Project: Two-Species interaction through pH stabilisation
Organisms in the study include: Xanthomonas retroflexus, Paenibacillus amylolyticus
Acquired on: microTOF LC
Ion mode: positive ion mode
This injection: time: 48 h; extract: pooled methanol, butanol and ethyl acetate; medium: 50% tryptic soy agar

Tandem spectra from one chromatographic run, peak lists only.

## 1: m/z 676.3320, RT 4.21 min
389.2227 | 11
376.1758 | 24
326.1775 | 11
264.1491 | 16
263.1453 | 100
245.1364 | 11
229.1091 | 11
226.1598 | 29
217.1426 | 21
201.1151 | 11

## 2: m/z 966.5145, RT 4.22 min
509.2814 | 5
508.2769 | 19
480.2827 | 4
409.2105 | 20
381.2157 | 7
361.1992 | 16
360.1970 | 100
310.1449 | 4
263.1451 | 20
169.1419 | 4

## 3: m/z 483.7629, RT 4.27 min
409.2143 | 31
395.2693 | 37
381.2162 | 29
360.1945 | 41
310.1432 | 27
296.2039 | 76
292.1319 | 20
263.1453 | 100
197.1377 | 80
169.1411 | 66

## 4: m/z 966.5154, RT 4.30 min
509.2839 | 5
508.2749 | 23
480.2841 | 5
410.2126 | 3
409.2094 | 17
381.2168 | 7
361.1986 | 21
360.1948 | 100
264.1447 | 4
263.1447 | 19

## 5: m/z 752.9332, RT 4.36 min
638.3513 | 5
409.2434 | 5
361.1975 | 26
360.1945 | 100
308.2006 | 6
264.1480 | 10
263.1448 | 76
211.1517 | 8
197.1365 | 4
183.1565 | 6

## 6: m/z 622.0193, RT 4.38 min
558.0139 | 28
541.0031 | 16
540.0032 | 100
477.9869 | 43
475.9947 | 24
455.9858 | 26
413.9766 | 17
393.9725 | 21
331.9617 | 23
269.9424 | 17

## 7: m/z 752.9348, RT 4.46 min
638.3474 | 6
537.3075 | 3
362.2007 | 4
361.1970 | 23
360.1946 | 100
308.2011 | 6
264.1485 | 10
263.1449 | 59
211.1516 | 4
183.1583 | 3

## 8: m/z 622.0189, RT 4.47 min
558.0159 | 34
541.0020 | 15
540.0038 | 100
477.9911 | 37
475.9923 | 16
455.9890 | 21
413.9801 | 16
393.9708 | 24
351.9613 | 13
331.9563 | 16

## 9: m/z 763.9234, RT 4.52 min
707.8916 | 4
707.4028 | 6
409.2457 | 4
361.1968 | 23
360.1945 | 100
308.2026 | 5
264.1476 | 11
263.1453 | 43
211.1535 | 7
183.1557 | 5

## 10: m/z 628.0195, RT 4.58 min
510.8073 | 17
421.1746 | 35
293.1374 | 17
292.1344 | 73
275.1089 | 19
231.1767 | 37
197.1357 | 22
181.1041 | 66
169.1438 | 32
136.0859 | 100

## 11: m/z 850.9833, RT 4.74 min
550.2869 | 22
441.3088 | 30
438.2064 | 23
437.2048 | 100
409.2112 | 56
338.1387 | 52
231.1775 | 45
211.1514 | 28
183.1576 | 23
169.1415 | 58

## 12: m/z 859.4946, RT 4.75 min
550.2873 | 25
441.3073 | 31
438.2059 | 27
437.2032 | 100
409.2091 | 60
338.1382 | 46
231.1770 | 46
211.1522 | 27
183.1574 | 17
169.1417 | 54

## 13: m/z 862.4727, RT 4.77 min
550.2870 | 25
441.3078 | 33
438.2070 | 27
437.2044 | 100
409.2099 | 60
338.1393 | 57
231.1776 | 45
211.1520 | 28
183.1573 | 21
169.1420 | 59

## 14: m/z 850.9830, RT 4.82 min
550.2881 | 23
441.3089 | 35
438.2059 | 24
437.2048 | 100
409.2126 | 46
338.1392 | 47
231.1775 | 46
211.1511 | 31
183.1578 | 19
169.1426 | 53

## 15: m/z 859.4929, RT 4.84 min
550.2876 | 33
441.3094 | 46
438.2088 | 29
437.2040 | 100
409.2111 | 63
338.1382 | 55
231.1778 | 60
211.1516 | 25
183.1560 | 16
169.1418 | 63

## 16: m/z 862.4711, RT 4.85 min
550.2893 | 29
441.3101 | 29
438.2095 | 25
437.2035 | 100
409.2111 | 59
338.1396 | 49
231.1758 | 54
211.1519 | 38
183.1574 | 22
169.1415 | 62

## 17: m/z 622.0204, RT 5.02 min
622.0286 | 100
558.0147 | 5
541.0107 | 3
540.0063 | 15
477.9884 | 6
475.9917 | 4
455.9845 | 3
393.9735 | 4
331.9574 | 3
289.9444 | 3

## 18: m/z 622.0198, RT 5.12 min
558.0181 | 35
540.0050 | 100
477.9886 | 41
475.9940 | 25
455.9898 | 15
415.9755 | 14
413.9735 | 19
393.9741 | 34
331.9570 | 16
269.9411 | 12

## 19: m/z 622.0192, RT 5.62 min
558.0133 | 38
541.0095 | 18
540.0026 | 100
477.9881 | 42
475.9946 | 20
455.9891 | 24
415.9757 | 19
413.9774 | 24
393.9736 | 28
331.9529 | 18

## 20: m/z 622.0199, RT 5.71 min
622.0292 | 100
558.0154 | 4
540.0048 | 13
477.9899 | 6
475.9905 | 3
455.9884 | 3
415.9771 | 2
413.9775 | 2
393.9686 | 4
331.9588 | 3

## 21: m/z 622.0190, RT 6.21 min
558.0189 | 41
540.0070 | 100
477.9890 | 39
475.9979 | 29
455.9872 | 28
413.9787 | 22
393.9741 | 32
351.9640 | 17
331.9606 | 25
289.9501 | 14

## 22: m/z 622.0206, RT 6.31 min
622.0291 | 100
558.0113 | 6
540.0034 | 15
477.9893 | 6
475.9977 | 3
455.9878 | 2
413.9777 | 3
393.9710 | 4
331.9593 | 4
291.9419 | 2

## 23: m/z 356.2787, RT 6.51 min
356.2804 | 4
312.2896 | 4
311.2799 | 23
310.2774 | 100
142.0960 | 24
124.0873 | 3
96.0922 | 9

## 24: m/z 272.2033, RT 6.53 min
272.2068 | 100
270.1938 | 4
184.0834 | 5
173.0919 | 3
172.0857 | 7
159.0771 | 19

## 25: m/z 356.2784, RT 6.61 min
356.2831 | 6
311.2828 | 26
310.2780 | 100
142.0958 | 23
124.0836 | 5
96.0915 | 6

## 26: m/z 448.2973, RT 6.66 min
404.3109 | 4
403.3058 | 28
402.3018 | 100
262.1148 | 8
235.1234 | 10
234.1196 | 47
216.1107 | 10
188.1189 | 4
135.0776 | 7
107.0602 | 5

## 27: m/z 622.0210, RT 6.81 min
622.0283 | 100
558.0132 | 6
540.0056 | 13
477.9877 | 5
475.9920 | 2
455.9887 | 3
415.9733 | 3
413.9771 | 3
393.9757 | 4
289.9475 | 2

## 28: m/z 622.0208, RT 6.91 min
622.0282 | 100
558.0157 | 4
540.0042 | 13
477.9934 | 6
475.9927 | 4
455.9874 | 4
415.9739 | 3
393.9783 | 4
331.9574 | 3
289.9463 | 3

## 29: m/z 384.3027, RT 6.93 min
384.3081 | 6
382.2836 | 3
339.3102 | 27
338.3084 | 100
336.2892 | 5
198.1185 | 8
170.1239 | 35
153.1174 | 6
152.1119 | 8
124.1231 | 13

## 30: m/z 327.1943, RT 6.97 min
224.0858 | 16
223.0829 | 100
205.0790 | 22
195.0881 | 88
194.0802 | 12
179.0928 | 21
178.0846 | 33
177.0789 | 22
168.0978 | 14
167.0940 | 78

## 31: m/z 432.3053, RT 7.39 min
432.3113 | 6
387.3106 | 27
386.3081 | 100
264.1290 | 3
246.1181 | 9
219.1297 | 6
218.1245 | 44
201.1170 | 3
200.1160 | 13
172.1206 | 15

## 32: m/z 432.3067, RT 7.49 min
432.3117 | 9
388.3125 | 3
387.3105 | 27
386.3080 | 100
264.1292 | 4
246.1185 | 9
219.1281 | 7
218.1250 | 37
200.1149 | 13
172.1203 | 13

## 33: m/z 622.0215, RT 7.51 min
622.0283 | 100
558.0193 | 7
541.0084 | 4
540.0055 | 13
477.9873 | 7
475.9935 | 4
455.9856 | 4
415.9771 | 3
393.9739 | 4
331.9544 | 5

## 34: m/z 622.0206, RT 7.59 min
622.0288 | 100
558.0151 | 4
541.0007 | 2
540.0048 | 16
477.9894 | 6
475.9930 | 4
455.9888 | 3
413.9731 | 3
393.9705 | 4
331.9576 | 3

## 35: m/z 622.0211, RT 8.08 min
622.0283 | 100
558.0193 | 4
540.0040 | 15
477.9901 | 7
475.9949 | 3
455.9923 | 5
393.9710 | 4
373.9713 | 2
351.9674 | 2
331.9565 | 3

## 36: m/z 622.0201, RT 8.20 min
622.0288 | 100
620.4390 | 4
619.4376 | 11
558.0124 | 6
540.0051 | 14
477.9960 | 5
475.9893 | 6
413.9746 | 4
393.9777 | 6
331.9601 | 4

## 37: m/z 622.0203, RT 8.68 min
622.0284 | 100
558.0128 | 7
540.0049 | 16
477.9893 | 5
475.9966 | 4
455.9896 | 4
415.9729 | 3
393.9741 | 5
331.9572 | 4
289.9507 | 3

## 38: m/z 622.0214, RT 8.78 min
622.0297 | 100
558.0151 | 6
540.0070 | 15
477.9862 | 6
475.9960 | 3
455.9887 | 4
415.9767 | 4
413.9789 | 3
393.9711 | 5
331.9564 | 3

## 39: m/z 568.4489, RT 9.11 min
394.3625 | 5
370.3588 | 5
369.3569 | 23
368.3541 | 100
312.3045 | 7
311.3012 | 24
102.1025 | 9

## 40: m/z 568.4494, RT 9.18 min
568.4529 | 8
394.3667 | 8
369.3590 | 22
368.3554 | 100
312.2997 | 9
311.2995 | 24
123.1288 | 5

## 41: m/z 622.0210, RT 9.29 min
622.0297 | 100
558.0164 | 5
540.0049 | 17
477.9884 | 5
475.9962 | 4
455.9903 | 5
413.9736 | 3
393.9669 | 4
331.9579 | 3
289.9475 | 3

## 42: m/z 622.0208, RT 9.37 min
622.0295 | 100
558.0146 | 5
540.0030 | 17
477.9866 | 7
475.9887 | 4
455.9865 | 4
413.9781 | 3
393.9778 | 5
331.9608 | 3
289.9496 | 3

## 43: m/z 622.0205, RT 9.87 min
622.0284 | 100
558.0197 | 5
540.0065 | 15
477.9857 | 5
475.9982 | 3
455.9894 | 4
415.9782 | 3
413.9821 | 2
393.9706 | 7
331.9608 | 3

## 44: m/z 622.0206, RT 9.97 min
622.0292 | 100
558.0155 | 5
540.0062 | 16
477.9891 | 6
475.9926 | 5
455.9932 | 5
415.9750 | 4
413.9858 | 3
393.9766 | 4
289.9466 | 3

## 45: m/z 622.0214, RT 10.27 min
622.0290 | 100
558.0135 | 5
540.0020 | 15
477.9887 | 6
475.9916 | 3
455.9871 | 3
415.9722 | 3
413.9801 | 3
393.9724 | 4
331.9569 | 3

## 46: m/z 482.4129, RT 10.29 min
482.4194 | 44
438.4187 | 7
437.4217 | 30
436.4168 | 100
230.1472 | 8
212.1338 | 12
184.1403 | 29
166.1319 | 5
156.0742 | 8
138.1383 | 16

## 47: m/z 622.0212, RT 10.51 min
622.0295 | 100
558.0106 | 3
541.0070 | 3
540.0078 | 16
477.9881 | 6
475.9933 | 4
455.9914 | 4
415.9761 | 3
393.9739 | 3
331.9607 | 3

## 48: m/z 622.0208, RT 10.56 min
622.0297 | 100
558.0154 | 6
540.0061 | 16
477.9903 | 6
475.9937 | 5
455.9902 | 4
415.9727 | 3
413.9806 | 3
393.9718 | 5
331.9576 | 3

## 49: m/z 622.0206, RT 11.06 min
558.0185 | 37
540.0076 | 100
477.9882 | 52
475.9955 | 31
455.9901 | 27
415.9733 | 31
413.9789 | 18
393.9748 | 27
331.9583 | 28
267.9471 | 18

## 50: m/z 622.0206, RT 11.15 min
622.0287 | 100
558.0140 | 6
540.0056 | 23
477.9951 | 6
475.9900 | 4
455.9893 | 4
415.9713 | 3
393.9719 | 7
351.9623 | 3
331.9523 | 3

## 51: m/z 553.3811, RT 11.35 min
553.3893 | 13
551.6290 | 4
551.3743 | 3
550.6289 | 10
315.1890 | 4
314.1898 | 14
313.1862 | 100
312.1767 | 3
264.2144 | 1
263.2018 | 5

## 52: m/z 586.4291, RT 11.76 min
531.3726 | 9
530.3730 | 28
476.3180 | 5
475.3149 | 30
474.3119 | 100
419.2538 | 9
418.2506 | 39
363.1897 | 4
362.1905 | 17
306.1292 | 6

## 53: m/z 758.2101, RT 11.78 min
429.0890 | 21
415.0382 | 28
359.0300 | 46
355.0711 | 66
341.0188 | 27
299.0655 | 100
281.0559 | 64
239.1011 | 21
225.0499 | 22
223.0718 | 30

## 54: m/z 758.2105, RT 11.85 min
415.0370 | 43
359.0307 | 57
355.0717 | 50
341.0209 | 41
300.0659 | 24
299.0654 | 100
281.0567 | 69
239.1004 | 28
225.0482 | 29
221.0912 | 28

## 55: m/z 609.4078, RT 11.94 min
609.4147 | 100
441.2272 | 5
369.2114 | 3

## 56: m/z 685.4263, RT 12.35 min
609.3962 | 71
553.3398 | 52
497.2711 | 100
496.2677 | 93

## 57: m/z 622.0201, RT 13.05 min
558.0146 | 30
540.0049 | 100
477.9906 | 38
475.9966 | 32
455.9911 | 24
413.9799 | 13
393.9757 | 26
351.9686 | 13
331.9583 | 26
329.9634 | 15

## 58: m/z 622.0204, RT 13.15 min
558.0194 | 27
540.0065 | 100
477.9889 | 26
475.9886 | 24
393.9702 | 17
351.9622 | 19

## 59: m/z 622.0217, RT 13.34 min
622.0286 | 100
558.0167 | 6
541.0062 | 3
540.0056 | 15
477.9906 | 6
475.9938 | 3
455.9889 | 3
413.9793 | 2
393.9736 | 5
351.9633 | 3

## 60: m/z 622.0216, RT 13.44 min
622.0285 | 100
558.0156 | 4
540.0061 | 14
477.9879 | 6
475.9927 | 4
455.9893 | 4
415.9726 | 3
393.9736 | 5
351.9616 | 3
331.9550 | 3
